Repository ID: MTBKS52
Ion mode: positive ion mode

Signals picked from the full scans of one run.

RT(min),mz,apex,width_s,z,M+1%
11.54,992.523,7.8e1,4,-,-
11.56,579.248,2.1e2,22,-,-
11.58,560.348,8.2e1,8,-,-
11.59,337.262,8.4e1,21,1,26
11.70,522.251,3.3e2,14,-,-
11.70,279.225,1.5e2,15,1,25
11.75,523.251,9.5e1,14,-,-
11.81,489.233,1.6e2,14,1,30
11.85,507.243,8.5e1,8,-,-
11.97,335.246,1.8e2,21,-,-
11.97,489.237,1.5e2,9,-,-
11.97,507.237,8.9e1,4,-,-
12.04,454.269,4.8e2,16,1,29
12.09,496.308,1.3e3,16,1,31
12.09,579.257,1.8e2,20,-,-
12.14,498.322,8.8e1,4,-,-
12.43,480.282,9.2e1,10,1,26
12.46,522.322,6.0e2,14,1,29
12.98,531.370,1.1e2,7,-,-
13.05,873.459,9.6e1,12,1,48
13.06,895.434,1.5e2,12,1,48
13.06,711.421,1.1e2,5,1,46
13.06,465.196,8.3e1,12,2,49
13.06,531.372,1.7e2,7,-,-
13.07,549.383,9.2e1,6,-,-
13.23,417.220,9.3e1,16,-,-
13.31,353.252,1.1e2,9,1,30
13.32,337.261,2.1e2,57,1,29
13.39,509.255,8.7e1,16,-,-
13.43,473.245,8.2e1,9,-,-
13.44,505.223,9.2e1,25,-,-
13.45,447.226,8.4e1,11,-,-
13.48,465.234,1.3e2,11,-,-
13.49,311.246,2.8e2,26,-,-
13.49,491.250,1.2e2,21,-,-
13.50,491.243,1.0e2,10,-,-
13.62,465.237,1.1e2,13,-,-
13.72,417.218,1.6e2,14,-,-
13.72,336.311,1.3e2,7,-,-
13.75,336.315,1.4e2,5,-,-
13.76,524.340,1.5e2,9,1,37
13.78,417.220,1.6e2,12,-,-
13.78,337.264,1.0e2,22,-,-
14.03,139.991,8.1e1,65,-,-
14.13,352.306,2.4e2,8,1,23
14.13,374.285,1.2e2,5,-,-
14.14,279.220,7.1e2,7,-,-
14.14,335.140,2.6e2,8,1,31
14.16,280.229,1.6e2,8,1,15
14.21,335.247,1.6e2,8,-,-
14.21,497.279,1.8e2,5,-,-
14.21,466.241,1.4e2,5,-,-
14.21,270.087,9.1e1,9,-,-
14.23,756.470,1.8e2,7,1,40
14.23,742.458,1.4e2,6,-,-
14.23,625.285,1.2e2,10,-,-
14.24,733.394,1.7e3,8,1,41
14.24,711.416,6.5e2,8,1,49
14.24,549.379,4.9e2,8,1,36
14.24,384.176,1.9e2,10,2,47
14.24,385.174,1.1e2,9,-,-
14.25,531.368,9.9e2,9,1,41
14.25,728.442,2.7e2,9,1,45
14.25,742.448,1.5e2,6,1,50
14.25,739.372,1.2e2,7,2,95
14.26,693.408,1.0e2,7,1,45
14.26,271.185,8.6e1,7,-,-
14.26,271.083,8.3e1,3,2,22
14.27,263.231,1.4e2,8,-,-
14.27,355.267,9.5e1,8,-,-
14.27,813.330,8.3e1,5,-,-
14.28,600.375,1.2e3,4,1,53
14.28,617.376,3.4e2,6,1,41
14.28,615.358,1.7e2,7,-,-
14.29,599.370,3.9e2,6,-,-
14.29,583.380,1.1e2,4,-,-
14.29,672.382,9.4e1,5,-,-
14.29,573.356,8.1e1,6,-,-
14.30,633.372,3.2e2,7,-,-
14.30,337.261,1.2e2,7,-,-
14.31,483.244,8.1e1,34,-,-
14.32,616.369,2.0e2,4,-,-
14.32,634.378,1.5e2,4,-,-
14.32,581.356,8.9e1,3,-,-
14.39,448.229,1.9e2,18,1,30
14.40,311.247,2.4e2,29,-,-
14.43,465.234,7.3e2,38,-,-
14.45,270.087,1.4e2,33,-,-
14.48,447.225,7.1e2,38,-,-
14.52,466.238,1.9e2,21,-,-
14.53,539.158,2.1e2,24,-,-
14.54,448.230,2.1e2,18,-,-
14.54,965.458,8.9e1,28,-,-
14.54,758.451,8.5e1,9,-,-
14.55,763.402,2.7e2,8,1,41
14.56,467.252,8.0e1,4,-,-
14.59,505.223,3.8e2,36,1,26
14.61,256.256,2.7e2,7,1,22
14.61,466.240,2.0e2,13,1,46
14.61,541.160,1.4e2,35,-,-
14.65,311.247,2.0e2,9,-,-
14.65,637.261,8.3e2,5,1,39
14.65,659.240,1.8e2,5,1,39
14.65,654.284,1.5e2,4,1,37
14.66,737.319,9.6e1,5,-,-
14.66,682.316,8.3e1,5,-,-
14.68,731.381,5.7e2,8,1,38
14.68,529.355,2.3e2,8,1,38
14.69,726.426,1.4e2,10,1,41
14.74,448.226,1.2e2,8,-,-
14.76,313.261,2.2e2,30,-,-
14.87,282.269,2.9e2,7,1,25
14.87,541.168,9.7e1,11,-,-
14.98,141.988,8.1e1,5,-,-
14.98,829.446,7.7e1,5,-,-
14.98,337.152,3.2e2,6,1,25
14.99,354.323,1.6e2,7,1,26
14.99,336.314,9.7e1,5,-,-
15.00,376.302,2.1e2,7,1,27
15.04,140.995,8.4e1,8,-,-
15.05,735.406,1.5e2,9,1,44
15.08,140.998,9.1e1,8,-,-
15.09,184.983,1.4e2,6,-,-
15.10,141.985,1.1e2,17,-,-
15.10,308.285,9.7e1,6,1,30
15.11,313.260,2.0e2,11,1,22
15.11,507.238,1.7e2,38,-,-
15.11,111.525,1.5e2,47,-,-
15.15,100.513,2.3e2,45,-,-
15.16,139.990,2.1e2,48,-,-
15.16,143.965,1.1e2,9,-,-
15.17,112.521,1.0e2,38,-,-
15.18,112.019,4.3e2,50,-,-
15.20,140.995,9.0e1,9,-,-
15.20,243.880,7.7e1,16,-,-
15.20,111.020,8.0e2,60,-,-
15.22,591.223,1.6e2,4,1,36
15.22,184.985,1.4e2,57,-,-
15.23,829.442,1.3e2,8,1,56
15.26,589.207,1.8e2,7,1,41
15.28,141.974,1.5e2,11,-,-
15.28,143.963,1.2e2,44,-,-
15.29,113.020,9.1e1,42,-,-
15.31,593.234,1.2e3,5,1,42
15.34,182.966,8.1e1,8,-,-
15.36,141.961,8.0e1,10,-,-
15.40,334.298,1.0e2,5,-,-
15.42,140.998,8.1e1,7,-,-
15.46,141.975,1.4e2,3,-,-
15.46,140.996,8.9e1,20,-,-
15.49,729.363,1.2e2,4,-,-
15.51,441.293,1.1e2,5,-,-
15.57,593.233,1.4e2,4,1,54
15.57,143.962,9.3e1,10,-,-
15.59,600.376,1.6e2,6,1,50
15.60,617.374,1.3e2,4,-,-
15.61,617.381,1.4e2,6,1,40
15.61,599.370,1.2e2,4,-,-
15.64,552.512,7.9e1,25,-,-
15.65,937.507,1.2e2,13,1,55
15.67,564.510,8.4e1,20,-,-
15.68,571.356,1.3e2,2,-,-
15.73,578.524,8.7e1,35,-,-
15.75,592.540,8.4e1,14,-,-
15.75,550.499,8.4e1,34,-,-
15.77,139.991,1.0e2,18,-,-
15.78,395.203,2.9e2,5,1,24
15.78,975.479,9.1e1,6,-,-
15.80,397.191,1.5e2,5,-,-
15.80,590.524,7.7e1,27,-,-
15.81,552.514,8.7e1,8,-,-
15.81,592.543,8.3e1,3,-,-
15.81,606.550,8.1e1,9,-,-
15.86,576.511,8.1e1,16,-,-
15.86,566.529,8.8e1,10,-,-
15.89,552.505,8.0e1,7,-,-
15.92,580.540,9.6e1,26,1,46
15.94,813.452,2.3e2,6,1,51
15.96,284.281,7.6e2,4,1,25
15.97,566.520,8.3e1,4,-,-
15.98,636.600,7.7e1,14,-,-
15.99,600.373,2.0e2,3,1,47
15.99,599.376,1.7e2,5,-,-
15.99,617.377,1.3e2,4,1,50
16.00,599.365,1.7e2,4,-,-
16.00,666.339,7.9e1,3,1,47
16.01,250.168,8.8e1,3,-,-
16.02,310.276,2.1e3,3,-,-
16.02,367.265,5.0e2,4,1,29
16.02,293.274,2.1e2,5,-,-
16.02,389.246,9.5e1,4,-,-
16.02,619.560,9.5e1,4,-,-
16.03,311.296,1.2e3,6,1,22
16.03,349.258,1.1e2,4,-,-
16.03,619.567,8.8e1,5,-,-
16.05,222.144,9.6e1,3,-,-
16.08,811.427,8.3e1,6,-,-
16.11,592.538,9.3e1,19,1,52
16.11,552.510,7.9e1,32,-,-
16.13,578.526,9.4e1,31,-,-
16.13,566.525,8.8e1,10,-,-
16.18,336.305,1.2e3,5,1,31
16.18,319.286,3.0e2,4,1,29
16.19,320.287,9.5e1,3,-,-
16.23,566.526,8.4e1,45,-,-
16.24,606.559,7.7e1,4,-,-
16.30,580.540,9.4e1,10,-,-
16.35,594.554,7.9e1,26,-,-
16.40,615.105,8.5e1,10,-,-
16.41,606.551,7.7e1,8,-,-
16.41,610.142,4.5e2,11,1,60
16.41,624.158,1.2e2,9,1,61
16.48,813.453,1.5e2,5,1,44
16.54,324.311,1.8e2,4,1,25
16.58,101.076,1.4e2,68,-,-
16.62,580.537,7.8e1,5,-,-
16.66,413.241,1.3e3,4,-,-
16.66,391.263,4.9e2,4,1,28
16.66,414.250,4.3e2,4,-,-
16.66,803.479,3.3e2,5,1,55
16.66,149.025,1.5e2,4,-,-
16.68,393.277,3.2e2,4,-,-
16.78,540.128,8.2e1,6,-,-
16.79,536.129,1.2e3,6,1,56
16.79,541.086,6.3e2,5,1,49
16.82,606.552,7.8e1,19,-,-
16.87,608.570,7.8e1,24,-,-
16.92,413.250,1.1e2,4,-,-
16.92,634.575,8.1e1,3,1,54
16.97,957.475,1.9e2,3,1,58
16.99,360.309,1.9e2,5,1,25
16.99,341.514,1.3e2,5,-,-
16.99,678.644,1.3e2,6,-,-
16.99,407.313,1.2e2,3,-,-
16.99,251.177,9.0e1,5,-,-
17.00,675.625,3.9e3,3,1,49
17.00,338.859,1.8e3,4,-,-
17.00,340.014,9.1e2,4,-,-
17.00,321.298,7.7e2,4,1,30
17.00,960.494,7.0e2,8,1,42
17.00,340.765,6.6e2,3,-,-
17.00,339.868,6.2e2,3,-,-
17.00,406.304,5.3e2,4,-,-
17.00,339.637,4.7e2,2,-,-
17.00,341.283,3.2e2,3,-,-
17.00,340.152,3.1e2,3,-,-
17.00,340.911,3.0e2,3,-,-
17.00,341.143,2.8e2,2,-,-
17.00,339.780,2.2e2,2,-,-
17.00,339.498,1.7e2,4,-,-
17.00,697.603,1.3e2,4,1,66
17.00,303.294,9.6e1,5,-,-
17.00,374.287,9.5e1,4,-,-
17.01,338.285,2.7e3,2,-,-
17.01,266.164,2.3e2,5,-,-
17.01,228.191,2.1e2,5,-,-
17.01,613.451,9.0e1,4,-,-
17.01,954.537,2.5e2,7,1,65
17.01,649.609,8.1e1,5,-,-
17.02,959.490,1.3e3,8,-,-
17.02,312.312,4.4e2,3,-,-
17.02,250.169,4.4e2,6,-,-
17.05,1027.476,9.0e1,5,1,62
17.06,893.414,1.2e2,10,-,-
17.06,620.569,7.9e1,37,-,-
17.07,853.387,9.5e1,9,1,56
17.08,933.444,1.7e2,11,1,60
17.08,578.522,8.8e1,10,-,-
17.09,419.289,1.9e2,5,-,-
17.10,694.445,1.0e2,5,-,-
17.10,664.419,8.1e1,6,-,-
17.11,685.384,5.3e2,6,1,47
17.11,750.466,3.4e2,6,1,53
17.11,764.476,2.7e2,5,1,49
17.11,763.461,2.0e2,6,-,-
17.11,708.461,1.7e2,6,1,61
17.11,594.551,9.1e1,26,-,-
17.11,442.276,8.3e1,7,-,-
17.12,663.407,1.6e2,5,-,-
17.12,590.529,8.1e1,14,-,-
17.12,634.589,8.1e1,6,-,-
17.12,606.556,8.7e1,9,-,-
17.12,618.558,8.4e1,4,-,-
17.13,648.593,8.5e1,19,-,-
17.17,580.539,1.0e2,27,-,-
17.18,441.273,2.7e2,15,-,-
17.18,442.282,8.3e1,8,-,-
17.19,592.529,9.1e1,6,-,-
17.19,226.950,8.6e1,6,-,-
17.20,650.604,7.9e1,19,-,-
17.21,421.307,9.2e1,14,-,-
17.22,606.546,1.1e2,4,-,-
17.23,594.555,1.1e2,8,-,-
17.26,608.565,1.0e2,23,1,42
17.26,646.579,8.0e1,11,1,47
17.26,590.520,8.0e1,10,-,-
17.28,636.595,9.0e1,17,-,-
17.28,618.551,8.6e1,30,-,-
17.28,660.592,8.2e1,14,-,-
17.29,634.580,9.5e1,23,1,57
17.29,632.565,7.8e1,18,-,-
17.31,592.537,1.0e2,23,-,-
17.31,564.506,8.2e1,26,-,-
17.32,621.391,4.4e2,16,-,-
17.34,265.957,8.7e1,14,-,-
17.35,604.537,8.7e1,45,-,-
17.35,582.551,7.9e1,16,-,-
17.36,606.552,1.1e2,10,-,-
17.37,636.592,8.3e1,20,-,-
17.37,648.585,8.2e1,4,-,-
17.39,552.512,8.0e1,21,-,-
17.41,622.398,1.6e2,18,-,-
17.43,610.580,7.7e1,17,-,-
17.44,797.454,5.8e3,3,1,46
17.44,792.499,7.3e2,3,1,54
17.44,865.435,3.6e2,3,1,45
17.44,691.354,3.5e2,3,1,43
17.44,821.474,3.4e2,6,1,54
17.44,613.445,2.4e2,3,-,-
17.44,833.400,1.1e2,3,-,-
17.44,578.522,9.3e1,4,-,-
17.45,771.406,6.6e2,3,1,45
17.45,731.382,4.4e2,4,1,43
17.45,753.344,2.0e2,3,1,45
17.45,1021.558,1.6e2,7,1,57
17.45,904.447,1.3e2,3,1,49
17.45,766.451,9.5e1,3,-,-
17.45,608.570,9.7e1,5,-,-
17.47,592.534,9.3e1,9,-,-
17.48,650.607,7.7e1,22,-,-
17.50,606.552,9.5e1,12,-,-
17.50,578.526,8.3e1,30,-,-
17.52,620.569,9.5e1,13,-,-
17.53,622.583,9.8e1,37,-,-
17.54,648.592,8.0e1,12,-,-
17.56,594.554,9.9e1,25,-,-
17.57,566.522,8.1e1,13,-,-
17.59,568.542,7.7e1,19,-,-
17.61,467.072,1.0e3,3,1,44
17.61,144.984,2.7e2,4,-,-
17.61,146.983,1.7e2,4,-,-
17.61,103.962,7.8e1,5,-,-
17.64,158.965,1.6e2,13,-,-
17.67,838.772,1.3e2,10,-,-
17.67,620.564,8.5e1,6,-,-
17.69,430.890,2.8e2,12,-,-
17.69,566.854,1.9e2,11,-,-
17.69,1042.716,8.5e1,9,-,-
17.69,469.899,7.8e1,9,-,-
17.70,702.813,1.7e2,8,-,-
17.70,634.834,1.6e2,8,-,-
17.70,498.873,1.6e2,11,-,-
17.71,226.947,3.4e2,14,-,-
17.71,770.792,1.5e2,10,-,-
17.71,974.735,9.9e1,10,1,24
17.72,906.748,1.2e2,3,-,-
17.73,362.911,1.6e2,12,-,-
17.74,265.956,1.1e2,12,-,-
17.77,906.761,8.1e1,3,-,-
17.78,608.560,9.6e1,5,-,-
17.78,606.551,9.2e1,6,-,-
17.78,608.566,9.8e1,17,-,-
17.78,634.581,8.5e1,12,-,-
17.81,486.794,2.9e2,2,-,-
17.81,453.760,2.7e2,2,-,-
17.82,149.954,2.7e2,2,-,-
17.82,151.953,1.4e2,2,-,-
17.82,223.983,1.1e2,5,-,-
17.82,458.798,9.2e1,3,-,-
17.82,112.520,8.5e1,2,-,-
17.82,421.775,8.2e1,3,-,-
17.82,102.036,8.0e1,2,-,-
17.83,182.965,2.7e2,4,-,-
17.83,115.970,1.3e2,2,-,-
17.83,284.899,8.9e1,4,-,-
17.83,165.986,8.3e1,2,-,-
17.84,274.852,9.0e1,5,-,-
17.85,242.881,1.1e2,7,-,-
17.86,154.982,1.4e2,4,-,-
17.87,282.901,1.2e2,6,-,-
17.88,241.876,4.8e2,5,1,23
17.88,213.884,1.0e2,5,-,-
17.88,341.796,8.5e1,4,1,37
17.89,254.905,9.8e1,5,-,-
17.89,313.802,7.8e1,4,-,-
17.89,172.958,7.9e1,4,-,-
17.94,158.961,4.5e2,19,-,-
17.94,110.022,2.0e2,17,-,-
17.94,130.969,2.8e2,21,-,-
17.95,128.955,1.8e2,18,-,-
17.96,111.981,1.3e2,6,-,-
17.99,154.991,1.7e2,15,-,-
18.01,234.942,8.5e1,10,-,-
18.04,113.965,5.8e2,29,-,-
18.08,111.977,9.8e1,5,-,-
18.17,246.855,1.3e2,17,-,-
18.18,246.859,1.4e2,9,-,-
18.20,141.958,6.1e2,51,1,12
